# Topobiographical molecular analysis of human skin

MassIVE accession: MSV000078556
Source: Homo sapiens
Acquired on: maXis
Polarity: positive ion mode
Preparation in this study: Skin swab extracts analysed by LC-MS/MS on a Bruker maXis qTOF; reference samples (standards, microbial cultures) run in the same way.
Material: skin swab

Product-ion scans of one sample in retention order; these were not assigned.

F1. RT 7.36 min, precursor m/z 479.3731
strong (>30%): 133.085 177.111 283.174
medium (5-30%): 89.063 111.110 127.145 145.099 155.014 157.106 159.058 176.969 195.122 197.223 222.139 239.148 241.244 267.772 276.159 285.276 391.341 435.372 445.319

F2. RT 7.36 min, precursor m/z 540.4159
strong (>30%): 523.417
medium (5-30%): 127.150 133.085 134.095 177.112 197.124 221.138 222.154 225.074 239.138 283.257 327.200 328.193 329.208 333.164 479.395 480.548 507.489 507.989 524.420 525.421 537.344

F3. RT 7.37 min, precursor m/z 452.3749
strong (>30%): 435.367
medium (5-30%): 133.084 177.112 239.147 285.277 436.370 437.370
weak (<5%): 195.121 221.137 240.150 329.304 391.336 413.375

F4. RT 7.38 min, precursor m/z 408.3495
strong (>30%): 195.121 391.340 392.343
medium (5-30%): 133.084 177.110 285.280
weak (<5%): 111.115 125.129 141.163 151.097 155.183 183.079 196.123 197.222 241.248 303.285 329.302 365.134 393.343

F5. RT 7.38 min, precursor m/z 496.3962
strong (>30%): 479.393
medium (5-30%): 123.041 133.079 159.112 177.110 191.101 193.128 197.230 203.181 247.169 283.171 284.177 285.277 288.161 289.221 311.257 329.296 413.320 435.372 437.340 480.393 481.391

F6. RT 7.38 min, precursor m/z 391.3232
strong (>30%): 133.084 177.111 195.120
medium (5-30%): 113.132 116.066 125.127 134.086 141.161 145.096 149.021 151.096 171.092 196.122 196.207 197.226 198.226 251.045 276.238 286.280 319.133 347.313 389.268

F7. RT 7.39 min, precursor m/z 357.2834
strong (>30%): 105.033 163.073
medium (5-30%): 109.101 123.114 129.088 135.115 183.178 202.082 204.179 231.212 241.157 247.241 261.086 265.250 279.099 301.242 325.705 339.025 339.284 340.300 355.177 355.278

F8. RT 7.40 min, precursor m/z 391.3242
strong (>30%): 133.084 177.109 195.121
medium (5-30%): 89.059 97.101 107.069 111.120 113.132 127.146 134.086 141.158 144.986 151.096 191.111 196.123 197.223 223.243 241.247 251.044 295.257 331.307 347.317

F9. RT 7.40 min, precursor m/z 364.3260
strong (>30%): 151.095 347.313
medium (5-30%): 127.148 133.084 152.098 197.224 285.275 348.316
weak (<5%): 113.138 125.131 141.163 155.180 241.251 243.098 286.278 349.319

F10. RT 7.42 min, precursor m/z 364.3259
strong (>30%): 151.096 347.314
medium (5-30%): 133.085 152.101 285.278 286.284 348.315
weak (<5%): 98.102 105.030 108.044 113.132 123.116 141.155 163.077 165.079 177.157 244.103 276.185 303.291 325.267 326.207 362.258

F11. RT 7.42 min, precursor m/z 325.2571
strong (>30%): 95.081 116.980 155.103 203.177 267.284 285.275 286.286 321.064 322.941
medium (5-30%): 303.284

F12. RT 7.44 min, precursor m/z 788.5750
strong (>30%): 105.012 107.071 135.120 173.151 215.021 231.196 249.207 265.173 330.719 337.099 347.279 365.135 425.299 445.315 446.306 457.238 475.289 497.270 631.419 755.422 771.583 772.600

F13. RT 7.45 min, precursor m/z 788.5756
strong (>30%): 115.109 163.075 167.108 173.151 175.134 184.071 203.087 204.995 231.191 263.192 289.239 325.238 337.111 347.283 425.292 453.234 455.289 477.313 549.395 593.627 771.580 773.607

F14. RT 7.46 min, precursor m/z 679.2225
strong (>30%): 337.102 365.134
medium (5-30%): 254.099 338.106 366.136 513.452 677.423
weak (<5%): 139.037 177.107 235.168 253.149 254.026 271.140 307.196 319.976 337.190 512.423 538.272 596.046 676.440 676.476 677.491

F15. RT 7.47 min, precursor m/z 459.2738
strong (>30%): 199.022 217.031 273.094 329.159
medium (5-30%): 116.081 137.137 149.055 153.017 187.095 201.026 218.038 220.114 274.097 311.258 351.304 385.219 395.332 423.313 424.309 425.316 456.779 457.348

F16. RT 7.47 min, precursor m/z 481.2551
strong (>30%): 94.068 95.047 109.099 111.114 121.033 141.113 153.095 173.082 194.130 244.220 265.147 281.247 328.322 339.208 341.111 391.247 399.311 413.182 438.873 466.390 478.376 479.227

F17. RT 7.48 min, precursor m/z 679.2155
strong (>30%): 337.103 365.134 366.134
medium (5-30%): 338.105 367.145 412.230 675.465 677.433
weak (<5%): 115.115 190.120 205.001 217.049 236.101 243.099 326.211 333.273 339.106 368.141 371.257 420.253 462.362 675.373

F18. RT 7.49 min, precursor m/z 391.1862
strong (>30%): 251.044
medium (5-30%): 95.049 109.097 133.098 149.024 151.055 152.057 153.069 175.013 183.076 195.128 215.020 233.033 252.050 267.070 273.144 290.274 328.175 388.387
weak (<5%): 150.028 169.057 342.990

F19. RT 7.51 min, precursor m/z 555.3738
strong (>30%): 309.275 310.276
medium (5-30%): 109.065 123.081 133.085 135.113 195.100 276.159 288.924 372.111 462.229 473.319 515.332 537.437 546.883 546.964 547.383 549.355 549.852 553.270 553.327 553.369

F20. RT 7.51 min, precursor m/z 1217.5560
strong (>30%): 131.108 193.103 293.143 317.165 377.201 383.215 414.696 441.199 454.402 457.338 469.714 515.293 545.245 641.302 745.332 749.385 799.397 801.390 841.421 1213.666 1213.677 1214.658

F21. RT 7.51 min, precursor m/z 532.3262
strong (>30%): 309.276 435.363 452.392
medium (5-30%): 101.060 109.104 133.087 141.116 157.083 161.136 216.168 239.148 277.227 295.223 313.274 321.242 389.232 397.323 436.367 462.772 513.375 520.337 524.865

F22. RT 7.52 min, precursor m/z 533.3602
strong (>30%): 309.275 435.363 452.393 453.391 457.347 524.873 525.371
medium (5-30%): 111.114 133.084 141.108 177.107 269.245 310.282 325.195 337.111 436.371 454.401 525.869 527.353 527.851 531.323 531.371

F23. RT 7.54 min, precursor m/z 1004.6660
strong (>30%): 309.276 310.282
medium (5-30%): 109.100 121.102 155.084 261.106 277.184 311.202 321.161 471.323 509.326 513.349 535.360 543.311 604.310 688.306 734.832 774.884 918.480 952.814 987.682 989.691

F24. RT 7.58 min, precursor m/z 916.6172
strong (>30%): 309.277
medium (5-30%): 109.100 310.280 603.315 899.630 900.635
weak (<5%): 93.068 125.097 133.084 135.118 247.931 258.977 275.845 311.289 332.838 441.354 490.308 515.104 604.314 680.972 789.988 891.525

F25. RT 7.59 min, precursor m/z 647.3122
strong (>30%): 149.052 243.118 287.144 337.103 527.391 528.391
medium (5-30%): 105.040 137.129 141.118 145.106 150.064 151.028 251.057 257.024 349.237 365.134 366.140 423.316 427.373 462.320 466.390 543.391

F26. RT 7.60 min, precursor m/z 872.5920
strong (>30%): 309.276
medium (5-30%): 135.115 310.279 855.608
weak (<5%): 107.086 123.074 141.089 161.131 163.075 177.113 211.100 287.241 407.325 415.264 433.236 441.357 529.356 585.257 772.154 856.621 857.597 870.605

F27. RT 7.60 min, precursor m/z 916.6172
strong (>30%): 309.280 310.282
medium (5-30%): 121.104 132.089 134.092 175.079 187.942 205.092 221.136 250.911 253.146 311.287 333.182 365.134 407.269 453.953 575.350 677.983 713.381 785.392 899.569 899.623

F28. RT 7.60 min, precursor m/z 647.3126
strong (>30%): 149.058 239.086 265.105 283.114 337.103 365.133 483.367 527.390 528.390
medium (5-30%): 134.089 142.937 145.108 193.047 213.063 219.122 227.197 235.211 237.071 529.383 590.879 626.496 645.446

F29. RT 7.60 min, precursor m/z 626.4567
strong (>30%): 283.260 284.265 545.402 609.456
medium (5-30%): 168.112 173.137 177.117 193.123 200.117 251.050 293.188 295.229 325.196 370.293 391.334 441.345 502.378 525.439 546.404 547.414 610.463 624.467

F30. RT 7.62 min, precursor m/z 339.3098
strong (>30%): 337.103
medium (5-30%): 95.081 97.100 109.099 123.116 125.094 135.114 139.111 143.106 163.073 163.146 167.138 177.163 195.174 209.188 233.220 257.248 303.302 304.302 321.312 322.316
weak (<5%): 115.074
